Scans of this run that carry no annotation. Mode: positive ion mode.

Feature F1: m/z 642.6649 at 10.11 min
626.3290 / 72 | 625.3057 / 142 | 624.2650 / 112 | 586.2223 / 59 | 585.1763 / 81 | 583.2344 / 83 | 572.2032 / 78 | 571.2214 / 115 | 527.1549 / 73 | 476.1554 / 53 | 402.9634 / 95 | 401.1147 / 71 | 351.1204 / 138 | 350.1193 / 619 | 349.1119 / 678 | 348.1086 / 999 | 347.0437 / 67 | 346.0866 / 124 | 330.0680 / 62 | 293.1984 / 74 | 259.0435 / 58 | 198.0048 / 92

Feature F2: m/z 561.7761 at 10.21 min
545.0767 / 171 | 544.4274 / 347 | 543.5118 / 258 | 543.3541 / 999 | 527.3889 / 151 | 526.3516 / 538 | 525.3848 / 976 | 449.3094 / 295 | 445.3853 / 309 | 434.3308 / 352 | 433.3868 / 373 | 432.2970 / 150 | 431.3962 / 370 | 419.3575 / 216 | 417.4920 / 242 | 405.3009 / 140 | 385.2648 / 132 | 369.2493 / 126 | 333.1764 / 144 | 321.2442 / 114 | 307.2647 / 201 | 291.2512 / 132

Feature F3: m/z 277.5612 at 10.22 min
259.1769 / 348 | 241.2173 / 370 | 235.1853 / 94 | 221.1352 / 160 | 217.1681 / 160 | 207.0980 / 265 | 204.9743 / 175 | 203.2065 / 148 | 189.1170 / 96 | 185.0763 / 126 | 179.0576 / 97 | 177.1476 / 176 | 175.1641 / 315 | 171.1177 / 167 | 165.0798 / 125 | 163.1563 / 241 | 161.1240 / 190 | 149.0784 / 999 | 147.1418 / 127 | 135.1414 / 428 | 121.1564 / 275 | 107.1190 / 205

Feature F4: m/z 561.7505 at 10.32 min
545.2723 / 705 | 544.2480 / 999 | 543.2827 / 716 | 542.2819 / 784 | 527.2767 / 122 | 526.4777 / 94 | 526.2476 / 159 | 525.3541 / 482 | 503.1996 / 104 | 449.2819 / 122 | 445.4214 / 147 | 435.2441 / 92 | 433.3326 / 146 | 431.4093 / 120 | 431.1493 / 101 | 427.1677 / 148 | 399.3317 / 134 | 398.3096 / 105 | 374.2271 / 109 | 349.1593 / 117 | 335.1992 / 105 | 295.2453 / 155

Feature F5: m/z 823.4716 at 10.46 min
804.3630 / 143 | 803.4974 / 212 | 770.2469 / 319 | 769.2705 / 621 | 752.2905 / 324 | 751.2180 / 464 | 696.3000 / 142 | 695.2842 / 292 | 679.3305 / 112 | 678.2711 / 210 | 677.2624 / 328 | 625.2598 / 101 | 624.1761 / 412 | 623.2198 / 999 | 570.1871 / 243 | 569.2231 / 431 | 551.2211 / 92 | 478.2285 / 90 | 477.2683 / 216 | 424.1978 / 177 | 423.2094 / 315 | 370.1623 / 85

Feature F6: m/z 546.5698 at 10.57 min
530.1752 / 383 | 529.1996 / 999 | 528.2423 / 220 | 527.2150 / 58 | 512.2556 / 132 | 511.2495 / 333 | 510.1947 / 255 | 499.3109 / 75 | 493.2340 / 110 | 492.2480 / 165 | 484.1773 / 67 | 483.2363 / 138 | 482.2525 / 59 | 468.2668 / 50 | 467.1389 / 94 | 465.2377 / 140 | 363.1785 / 50 | 361.2456 / 87 | 339.1273 / 53 | 256.1578 / 103 | 255.1384 / 234 | 237.1324 / 48

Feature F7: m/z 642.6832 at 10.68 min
626.2713 / 28 | 625.3480 / 151 | 624.3727 / 328 | 471.3586 / 28 | 470.3543 / 106 | 454.3969 / 69 | 452.3291 / 22 | 436.3979 / 42 | 388.2355 / 28 | 387.2335 / 209 | 386.2216 / 999 | 368.2663 / 37 | 350.2191 / 24 | 282.2865 / 20 | 216.1441 / 165 | 198.1529 / 98

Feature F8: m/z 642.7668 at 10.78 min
641.1619 / 46 | 626.4941 / 55 | 626.2983 / 101 | 625.3569 / 514 | 624.3517 / 838 | 623.3051 / 153 | 610.3481 / 36 | 608.3836 / 32 | 607.3303 / 51 | 606.4412 / 38 | 605.2974 / 30 | 556.1471 / 43 | 471.3080 / 35 | 470.4074 / 99 | 459.1436 / 103 | 388.2512 / 94 | 387.2187 / 157 | 386.2152 / 999 | 335.2498 / 41 | 331.1056 / 36 | 216.1546 / 85 | 198.1647 / 96

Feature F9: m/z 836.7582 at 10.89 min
834.4144 / 29 | 819.4227 / 69 | 818.4661 / 126 | 817.3949 / 109 | 816.3547 / 105 | 801.4447 / 22 | 664.3141 / 22 | 649.3459 / 372 | 648.3864 / 999 | 523.2808 / 21 | 507.3864 / 21

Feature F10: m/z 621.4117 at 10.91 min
619.3231 / 125 | 604.3613 / 234 | 603.3651 / 536 | 602.3353 / 593 | 601.3310 / 330 | 586.2825 / 91 | 585.3297 / 255 | 584.2960 / 83 | 583.3612 / 67 | 452.3531 / 62 | 451.3485 / 271 | 450.3518 / 999 | 449.3498 / 363 | 448.3566 / 273 | 434.3538 / 56 | 433.2611 / 96 | 432.3521 / 195 | 431.3018 / 256 | 415.3272 / 97 | 414.3111 / 98 | 413.3257 / 244 | 293.2099 / 68

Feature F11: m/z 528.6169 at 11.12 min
512.3285 / 176 | 511.2890 / 513 | 510.3434 / 999 | 509.3166 / 40 | 501.3571 / 26 | 274.1130 / 28 | 273.1082 / 109 | 272.1338 / 31 | 255.0538 / 22 | 172.1032 / 36

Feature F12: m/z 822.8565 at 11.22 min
805.4312 / 154 | 804.5254 / 325 | 803.4430 / 48 | 802.3716 / 31 | 479.3193 / 389 | 478.3062 / 999 | 476.3212 / 45 | 460.2927 / 80 | 458.2999 / 28 | 442.3858 / 21

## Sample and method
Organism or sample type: Fungi
Mass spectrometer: amaZon X
Preparation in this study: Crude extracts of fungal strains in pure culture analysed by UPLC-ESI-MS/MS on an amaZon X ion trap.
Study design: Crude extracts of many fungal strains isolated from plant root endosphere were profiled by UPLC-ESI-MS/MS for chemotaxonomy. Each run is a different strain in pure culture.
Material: crude extract of pure fungal culture
Setting: root endosphere isolate
Method: UPLC-ESI-MS/MS, amaZon X
Title: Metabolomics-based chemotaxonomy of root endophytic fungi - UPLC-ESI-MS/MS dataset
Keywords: Endophytes, Fungi
Repository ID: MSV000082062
